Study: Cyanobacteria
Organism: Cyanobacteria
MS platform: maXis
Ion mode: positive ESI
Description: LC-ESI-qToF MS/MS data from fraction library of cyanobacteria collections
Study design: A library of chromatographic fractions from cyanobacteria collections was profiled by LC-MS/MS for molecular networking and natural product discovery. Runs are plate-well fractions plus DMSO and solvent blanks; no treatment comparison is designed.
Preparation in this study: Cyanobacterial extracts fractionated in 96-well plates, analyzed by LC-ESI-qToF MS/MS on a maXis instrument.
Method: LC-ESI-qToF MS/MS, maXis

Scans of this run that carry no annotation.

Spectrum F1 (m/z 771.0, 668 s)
(226.9, 100)
(430.9, 37)
(498.9, 37)
(634.9, 32)
(362.9, 31)
(566.9, 29)
(159.0, 28)
(702.9, 26)
(473.1, 20)
(164.9, 11)
(45.8, 11)
(500.9, 11)
(264.2, 10)
(504.8, 10)

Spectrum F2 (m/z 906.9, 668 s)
(227.0, 100)
(430.9, 29)
(634.9, 25)
(702.9, 24)
(566.9, 23)
(362.9, 22)
(770.9, 15)
(159.0, 12)
(903.6, 10)
(404.9, 9)
(229.0, 8)
(295.9, 8)
(306.9, 7)
(311.2, 7)

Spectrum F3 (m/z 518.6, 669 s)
(518.5, 100)
(226.9, 55)
(516.4, 52)
(270.3, 49)
(516.5, 48)
(501.2, 40)
(243.9, 39)
(268.3, 39)
(336.9, 39)
(159.0, 37)
(461.2, 35)
(386.2, 34)
(88.4, 33)
(467.3, 31)

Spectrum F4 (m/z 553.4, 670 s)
(497.3, 100)
(498.3, 39)
(553.4, 21)
(441.2, 13)
(508.5, 13)
(553.3, 12)
(550.6, 10)
(442.2, 9)
(499.3, 8)
(385.2, 6)
(509.5, 5)
(452.8, 5)
(551.9, 5)
(553.5, 4)

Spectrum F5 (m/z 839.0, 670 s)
(226.9, 100)
(702.9, 46)
(430.9, 38)
(566.9, 37)
(634.9, 29)
(362.9, 28)
(159.0, 15)
(770.9, 12)
(635.9, 10)
(498.9, 8)
(692.2, 7)
(838.8, 7)
(472.9, 7)
(670.0, 7)

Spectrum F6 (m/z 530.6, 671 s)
(530.5, 100)
(226.9, 36)
(294.9, 17)
(528.5, 17)
(201.0, 12)
(252.6, 11)
(298.9, 11)
(528.6, 11)
(328.9, 10)
(498.3, 10)
(169.1, 10)
(284.3, 10)
(217.1, 9)
(159.0, 9)

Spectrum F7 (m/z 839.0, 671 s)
(227.0, 100)
(159.0, 33)
(702.9, 32)
(430.9, 25)
(634.9, 21)
(566.9, 20)
(703.9, 11)
(770.9, 11)
(362.9, 10)
(801.3, 10)
(838.8, 10)
(838.6, 10)
(364.9, 9)
(123.1, 9)

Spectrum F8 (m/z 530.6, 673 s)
(530.5, 100)
(227.0, 34)
(159.0, 14)
(351.3, 9)
(496.8, 8)
(523.8, 8)
(513.5, 8)
(430.9, 7)
(257.0, 7)
(527.4, 7)
(463.2, 7)
(495.5, 7)
(528.5, 7)
(67.9, 6)

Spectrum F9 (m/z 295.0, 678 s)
(159.0, 100)
(227.0, 60)
(293.2, 15)
(295.2, 9)
(295.2, 8)
(80.0, 8)
(182.9, 8)
(293.2, 7)
(191.9, 7)
(93.0, 7)
(142.1, 6)
(91.3, 6)
(75.4, 6)
(157.2, 6)

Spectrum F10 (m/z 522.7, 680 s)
(522.6, 100)
(520.6, 6)
(320.9, 6)
(388.9, 6)
(270.3, 5)
(519.5, 4)
(464.5, 4)
(252.9, 3)
(385.2, 3)
(522.5, 3)
(226.9, 3)
(430.9, 3)
(184.9, 3)
(75.6, 2)

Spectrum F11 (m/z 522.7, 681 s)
(522.6, 100)
(320.9, 7)
(520.6, 6)
(362.9, 5)
(184.9, 4)
(270.3, 4)
(519.4, 4)
(388.9, 4)
(520.4, 3)
(216.9, 3)
(519.5, 3)
(232.9, 3)
(254.3, 3)
(425.9, 3)

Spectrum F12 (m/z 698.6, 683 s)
(698.5, 100)
(430.9, 54)
(226.9, 43)
(362.9, 25)
(566.9, 22)
(498.9, 11)
(159.0, 8)
(634.9, 7)
(499.9, 5)
(698.4, 5)
(629.6, 5)
(698.3, 5)
(695.5, 4)
(359.3, 4)

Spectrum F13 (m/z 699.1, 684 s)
(699.0, 100)
(430.9, 34)
(226.9, 31)
(566.9, 26)
(362.9, 10)
(634.9, 10)
(159.0, 6)
(498.9, 5)
(696.5, 5)
(467.5, 5)
(669.5, 4)
(363.9, 3)
(699.2, 3)
(696.4, 3)

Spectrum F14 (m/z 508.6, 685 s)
(508.5, 100)
(508.6, 91)
(227.0, 15)
(159.0, 9)
(439.1, 9)
(371.2, 8)
(505.8, 7)
(508.7, 7)
(494.3, 6)
(91.0, 6)
(282.2, 6)
(369.0, 6)
(256.3, 6)
(111.1, 6)

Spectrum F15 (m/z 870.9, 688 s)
(227.0, 100)
(430.9, 43)
(362.9, 33)
(566.9, 19)
(159.0, 15)
(294.9, 12)
(634.9, 11)
(770.9, 10)
(356.0, 10)
(474.9, 10)
(870.7, 9)
(235.1, 9)
(369.2, 9)
(498.9, 9)

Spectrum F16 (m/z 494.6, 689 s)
(494.6, 100)
(226.9, 19)
(159.0, 4)
(362.9, 3)
(270.3, 2)
(492.5, 1)
(223.2, 1)
(491.4, 1)
(460.8, 1)
(494.5, 1)
(252.9, 1)
(113.6, 1)
(465.8, 1)
(121.0, 1)

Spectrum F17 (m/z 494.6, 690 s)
(494.6, 100)
(227.0, 26)
(362.9, 7)
(159.0, 6)
(492.6, 3)
(149.0, 2)
(307.2, 2)
(227.0, 2)
(152.1, 2)
(411.7, 2)
(242.3, 1)
(430.9, 1)
(184.3, 1)
(493.0, 1)

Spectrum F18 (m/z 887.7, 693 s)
(887.6, 100)
(591.3, 41)
(609.3, 22)
(592.3, 21)
(226.9, 20)
(531.2, 16)
(430.9, 15)
(610.3, 13)
(362.9, 13)
(560.2, 12)
(549.2, 8)
(559.2, 7)
(869.6, 7)
(607.3, 7)

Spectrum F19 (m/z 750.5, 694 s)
(709.4, 100)
(711.4, 59)
(710.4, 48)
(712.4, 25)
(227.0, 10)
(430.9, 10)
(713.4, 10)
(693.3, 9)
(750.4, 9)
(750.5, 8)
(211.1, 7)
(747.9, 7)
(692.9, 7)
(423.3, 6)

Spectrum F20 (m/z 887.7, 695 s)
(887.6, 100)
(591.3, 64)
(609.3, 54)
(608.3, 30)
(592.3, 27)
(559.2, 26)
(610.3, 23)
(549.2, 22)
(531.2, 19)
(226.9, 18)
(550.2, 15)
(548.2, 14)
(869.6, 10)
(593.3, 10)

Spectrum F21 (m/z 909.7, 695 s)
(227.0, 100)
(909.5, 98)
(537.2, 80)
(631.2, 70)
(362.9, 42)
(581.2, 36)
(632.3, 35)
(587.3, 30)
(538.2, 29)
(702.9, 27)
(614.3, 23)
(555.2, 22)
(613.2, 18)
(430.9, 16)

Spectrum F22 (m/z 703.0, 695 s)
(430.9, 100)
(227.0, 91)
(498.9, 64)
(159.0, 52)
(362.9, 51)
(699.0, 34)
(699.5, 32)
(294.9, 31)
(566.9, 19)
(417.2, 15)
(700.0, 15)
(345.2, 14)
(634.9, 12)
(698.5, 12)

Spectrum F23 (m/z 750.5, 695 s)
(709.4, 100)
(710.4, 42)
(711.4, 35)
(712.4, 15)
(159.0, 10)
(227.0, 10)
(709.4, 9)
(685.4, 7)
(482.7, 6)
(313.2, 6)
(362.9, 6)
(694.3, 6)
(215.6, 6)
(498.9, 6)

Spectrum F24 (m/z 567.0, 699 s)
(227.0, 100)
(362.9, 63)
(430.9, 46)
(294.9, 37)
(159.0, 19)
(363.9, 10)
(564.6, 7)
(566.6, 7)
(566.9, 7)
(492.5, 7)
(564.4, 6)
(161.0, 5)
(216.9, 5)
(431.9, 5)

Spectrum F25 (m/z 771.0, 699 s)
(227.0, 100)
(430.9, 40)
(498.9, 28)
(566.9, 20)
(634.9, 15)
(362.9, 11)
(159.0, 7)
(567.9, 7)
(431.9, 6)
(388.8, 6)
(265.1, 6)
(378.2, 6)
(499.9, 6)
(770.9, 6)

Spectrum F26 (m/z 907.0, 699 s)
(631.3, 100)
(227.0, 66)
(537.2, 64)
(555.2, 62)
(587.3, 49)
(632.3, 42)
(581.2, 41)
(613.2, 32)
(556.2, 27)
(770.8, 25)
(588.3, 24)
(538.2, 24)
(582.2, 22)
(634.9, 16)

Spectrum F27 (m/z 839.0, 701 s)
(227.0, 100)
(566.9, 35)
(159.0, 33)
(430.9, 31)
(362.9, 26)
(702.9, 21)
(703.9, 17)
(634.9, 15)
(498.9, 15)
(770.9, 13)
(294.9, 11)
(838.8, 9)
(804.8, 8)
(662.6, 7)

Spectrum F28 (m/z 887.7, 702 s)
(887.6, 100)
(591.3, 47)
(609.3, 22)
(592.3, 18)
(531.2, 11)
(559.2, 10)
(549.2, 9)
(608.3, 9)
(610.3, 6)
(869.6, 6)
(532.2, 4)
(593.3, 4)
(870.6, 4)
(550.3, 4)

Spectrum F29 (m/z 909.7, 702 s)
(909.5, 100)
(631.3, 57)
(537.2, 42)
(632.3, 35)
(555.2, 33)
(581.2, 29)
(587.3, 25)
(613.2, 21)
(582.2, 18)
(538.2, 16)
(556.2, 16)
(227.0, 14)
(614.2, 10)
(633.3, 8)

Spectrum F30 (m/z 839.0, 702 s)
(226.9, 100)
(566.9, 31)
(362.9, 30)
(702.9, 24)
(634.9, 22)
(430.9, 17)
(159.0, 11)
(294.9, 10)
(498.9, 10)
(567.9, 9)
(836.6, 8)
(217.3, 7)
(432.9, 7)
(521.3, 7)

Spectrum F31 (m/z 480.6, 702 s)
(480.5, 100)
(256.3, 14)
(227.0, 11)
(282.3, 8)
(159.0, 8)
(174.9, 7)
(130.1, 6)
(242.9, 6)
(480.3, 6)
(233.1, 6)
(284.3, 6)
(301.1, 6)
(312.3, 6)
(391.6, 6)

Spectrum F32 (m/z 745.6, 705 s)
(745.5, 100)
(517.3, 45)
(709.4, 17)
(251.2, 16)
(133.0, 13)
(227.0, 10)
(159.0, 10)
(518.4, 10)
(252.9, 8)
(745.4, 8)
(702.9, 7)
(320.9, 6)
(742.8, 6)
(411.1, 6)

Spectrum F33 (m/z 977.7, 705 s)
(227.0, 100)
(430.9, 69)
(631.3, 47)
(931.5, 45)
(362.9, 42)
(932.5, 39)
(702.9, 34)
(593.2, 34)
(910.5, 34)
(838.8, 33)
(575.2, 30)
(871.5, 30)
(909.5, 28)
(911.6, 28)

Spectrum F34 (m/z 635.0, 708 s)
(227.0, 100)
(430.9, 54)
(362.9, 39)
(159.0, 26)
(633.4, 19)
(498.9, 15)
(431.9, 9)
(475.7, 8)
(348.9, 7)
(216.9, 7)
(149.2, 7)
(122.1, 7)
(432.9, 7)
(634.9, 7)

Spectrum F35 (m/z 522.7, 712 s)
(522.6, 100)
(520.6, 6)
(480.5, 5)
(270.3, 5)
(362.9, 3)
(226.9, 3)
(481.5, 3)
(520.5, 2)
(429.9, 2)
(388.9, 2)
(337.2, 2)
(386.2, 2)
(159.0, 2)
(294.9, 2)

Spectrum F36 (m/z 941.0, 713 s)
(227.0, 100)
(430.9, 45)
(362.9, 30)
(702.9, 23)
(771.9, 22)
(909.6, 16)
(498.9, 15)
(566.9, 15)
(631.3, 15)
(634.9, 14)
(910.6, 13)
(911.5, 13)
(422.9, 12)
(348.0, 12)

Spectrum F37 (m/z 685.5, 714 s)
(685.4, 100)
(226.9, 2)
(683.4, 1)
(548.9, 1)
(430.9, 1)
(362.9, 1)
(597.3, 1)
(646.5, 1)
(630.7, 1)
(399.9, 1)
(636.8, 1)
(214.2, 1)
(296.0, 1)
(337.2, 1)

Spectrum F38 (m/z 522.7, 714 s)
(522.6, 100)
(519.4, 9)
(184.9, 8)
(453.2, 8)
(520.6, 8)
(282.3, 6)
(489.8, 6)
(174.1, 5)
(252.9, 5)
(304.9, 5)
(520.3, 5)
(271.3, 4)
(361.2, 4)
(322.6, 4)

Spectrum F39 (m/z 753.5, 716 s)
(685.4, 100)
(686.4, 48)
(227.0, 33)
(710.4, 27)
(711.4, 25)
(687.4, 22)
(750.5, 17)
(709.4, 16)
(753.4, 14)
(712.4, 12)
(749.6, 12)
(751.7, 12)
(750.9, 12)
(243.9, 11)

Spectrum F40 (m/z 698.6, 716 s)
(226.9, 100)
(698.5, 52)
(430.9, 40)
(566.9, 34)
(159.0, 22)
(634.9, 18)
(294.9, 11)
(498.9, 11)
(581.6, 10)
(80.8, 10)
(57.8, 9)
(362.9, 9)
(666.5, 8)
(236.2, 8)

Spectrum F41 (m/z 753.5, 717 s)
(685.4, 100)
(709.4, 36)
(686.4, 34)
(226.9, 25)
(753.4, 18)
(711.4, 13)
(687.4, 13)
(710.4, 11)
(430.9, 9)
(712.4, 9)
(362.9, 9)
(515.9, 8)
(567.9, 8)
(447.9, 8)

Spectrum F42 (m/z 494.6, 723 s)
(494.6, 100)
(227.0, 34)
(362.9, 5)
(159.0, 4)
(453.8, 3)
(357.1, 2)
(294.9, 2)
(425.1, 2)
(208.0, 2)
(270.3, 2)
(232.7, 2)
(400.1, 2)
(190.9, 2)
(383.9, 2)

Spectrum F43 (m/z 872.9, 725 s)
(227.0, 100)
(430.9, 25)
(159.0, 24)
(362.9, 17)
(566.9, 17)
(634.9, 16)
(702.9, 14)
(872.7, 11)
(55.8, 11)
(498.9, 11)
(591.2, 10)
(687.5, 10)
(228.0, 9)
(555.2, 9)

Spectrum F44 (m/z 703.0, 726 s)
(227.0, 100)
(430.9, 63)
(159.0, 36)
(362.9, 28)
(498.9, 15)
(294.9, 14)
(566.9, 11)
(700.0, 8)
(701.4, 7)
(634.9, 7)
(431.9, 7)
(663.5, 7)
(61.3, 6)
(551.3, 6)

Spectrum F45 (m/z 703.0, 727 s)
(227.0, 100)
(430.9, 94)
(159.0, 39)
(498.9, 37)
(566.9, 26)
(362.9, 23)
(432.9, 12)
(699.5, 12)
(228.0, 12)
(700.5, 12)
(701.4, 11)
(634.9, 11)
(431.9, 9)
(670.0, 9)

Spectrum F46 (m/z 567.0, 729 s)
(227.0, 100)
(362.9, 59)
(430.9, 56)
(159.0, 43)
(294.9, 33)
(566.6, 24)
(70.0, 12)
(108.2, 11)
(282.3, 11)
(54.3, 10)
(58.4, 10)
(194.4, 10)
(431.9, 10)
(160.0, 10)

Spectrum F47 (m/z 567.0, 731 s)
(226.9, 100)
(362.9, 68)
(430.9, 29)
(294.9, 23)
(159.0, 16)
(363.9, 14)
(566.6, 8)
(431.9, 5)
(228.0, 5)
(498.9, 5)
(295.9, 4)
(563.3, 4)
(564.9, 4)
(430.8, 3)

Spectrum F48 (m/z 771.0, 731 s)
(226.9, 100)
(159.0, 48)
(430.9, 43)
(498.9, 38)
(634.9, 25)
(566.9, 22)
(362.9, 19)
(702.9, 10)
(227.9, 10)
(431.9, 9)
(294.9, 9)
(417.0, 8)
(127.1, 7)
(768.5, 7)

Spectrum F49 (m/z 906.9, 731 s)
(631.3, 100)
(555.2, 64)
(537.2, 60)
(581.2, 39)
(226.9, 37)
(587.3, 32)
(538.2, 28)
(632.3, 28)
(556.2, 26)
(613.2, 19)
(614.2, 18)
(362.9, 17)
(702.9, 14)
(511.2, 14)

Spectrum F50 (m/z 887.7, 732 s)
(887.6, 100)
(591.3, 38)
(609.3, 23)
(592.3, 18)
(610.3, 11)
(531.2, 10)
(559.2, 9)
(608.3, 8)
(593.3, 7)
(869.6, 6)
(549.2, 6)
(870.6, 5)
(550.3, 5)
(532.2, 4)

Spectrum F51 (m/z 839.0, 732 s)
(226.9, 100)
(430.9, 31)
(702.9, 27)
(362.9, 22)
(566.9, 20)
(634.9, 18)
(159.0, 16)
(228.0, 10)
(294.9, 10)
(770.9, 7)
(838.8, 6)
(649.5, 6)
(498.9, 6)
(838.7, 6)

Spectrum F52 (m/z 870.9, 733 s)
(226.9, 100)
(362.9, 20)
(498.9, 19)
(159.0, 18)
(870.6, 10)
(566.9, 9)
(868.5, 9)
(870.9, 8)
(867.8, 8)
(264.3, 8)
(760.8, 8)
(294.9, 8)
(430.9, 8)
(804.8, 8)

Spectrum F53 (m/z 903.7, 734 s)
(227.0, 100)
(631.3, 100)
(537.2, 85)
(555.2, 64)
(362.9, 49)
(634.9, 48)
(430.9, 47)
(587.3, 46)
(613.2, 42)
(770.9, 40)
(581.2, 37)
(159.0, 27)
(566.9, 27)
(625.3, 26)

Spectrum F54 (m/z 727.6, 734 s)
(685.4, 100)
(686.4, 47)
(727.5, 11)
(227.0, 10)
(687.4, 7)
(362.9, 4)

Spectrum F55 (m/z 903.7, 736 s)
(227.0, 100)
(631.2, 87)
(362.9, 56)
(537.2, 52)
(581.2, 49)
(634.9, 48)
(587.3, 35)
(430.9, 34)
(555.2, 34)
(613.2, 33)
(159.0, 26)
(702.9, 23)
(625.3, 21)
(498.9, 20)

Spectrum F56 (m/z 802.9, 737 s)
(227.0, 100)
(430.9, 41)
(362.9, 32)
(159.0, 25)
(498.9, 25)
(146.1, 22)
(634.9, 16)
(566.9, 16)
(799.9, 11)
(702.9, 11)
(384.0, 11)
(137.1, 10)
(72.6, 10)
(467.5, 10)

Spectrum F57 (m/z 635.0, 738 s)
(362.9, 100)
(226.9, 94)
(159.0, 85)
(430.9, 81)
(498.9, 21)
(566.9, 18)
(363.9, 17)
(431.9, 14)
(228.0, 13)
(169.8, 12)
(633.4, 11)
(432.9, 10)
(600.4, 10)
(324.4, 10)

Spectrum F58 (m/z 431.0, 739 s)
(227.0, 100)
(159.0, 23)
(228.0, 12)
(362.9, 7)
(294.9, 5)
(229.0, 3)

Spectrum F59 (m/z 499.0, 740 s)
(227.0, 100)
(362.9, 26)
(496.6, 22)
(495.6, 18)
(159.0, 11)
(294.9, 11)
(496.3, 5)
(496.4, 5)
(496.8, 5)
(201.5, 5)
(497.3, 5)
(65.8, 5)
(99.9, 5)
(433.1, 5)

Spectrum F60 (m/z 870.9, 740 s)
(227.0, 100)
(430.9, 47)
(159.0, 24)
(566.9, 21)
(634.9, 20)
(362.9, 19)
(702.9, 14)
(702.9, 13)
(870.7, 13)
(76.4, 12)
(770.9, 11)
(867.6, 11)
(226.6, 10)
(161.0, 10)

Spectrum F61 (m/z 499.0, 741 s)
(227.0, 100)
(362.9, 17)
(159.0, 13)
(496.6, 7)
(495.6, 7)
(228.0, 7)
(294.9, 5)
(496.8, 4)

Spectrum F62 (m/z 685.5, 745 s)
(685.4, 100)
(227.0, 10)
(430.9, 6)
(682.4, 3)
(685.7, 3)
(362.9, 3)
(159.0, 2)
(404.9, 2)
(124.1, 2)
(448.9, 2)
(264.1, 2)
(671.4, 2)
(685.6, 2)
(454.7, 2)

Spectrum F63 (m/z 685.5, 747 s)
(685.4, 100)
(227.0, 17)
(362.9, 10)
(571.6, 7)
(280.9, 6)
(159.0, 6)
(243.9, 6)
(463.9, 6)
(295.0, 6)
(479.1, 6)
(618.4, 6)
(651.4, 5)
(269.0, 5)
(551.2, 5)

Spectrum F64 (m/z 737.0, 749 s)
(227.0, 100)
(362.9, 37)
(430.9, 33)
(566.9, 22)
(733.5, 16)
(634.9, 15)
(228.0, 11)
(439.1, 11)
(564.4, 11)
(699.5, 11)
(363.9, 10)
(438.2, 10)
(333.2, 10)
(496.6, 9)

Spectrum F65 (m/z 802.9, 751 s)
(226.9, 100)
(362.9, 34)
(430.9, 33)
(498.9, 30)
(146.1, 26)
(431.9, 25)
(566.9, 23)
(159.0, 22)
(228.0, 19)
(762.3, 11)
(337.2, 11)
(216.9, 11)
(109.6, 10)
(229.0, 10)
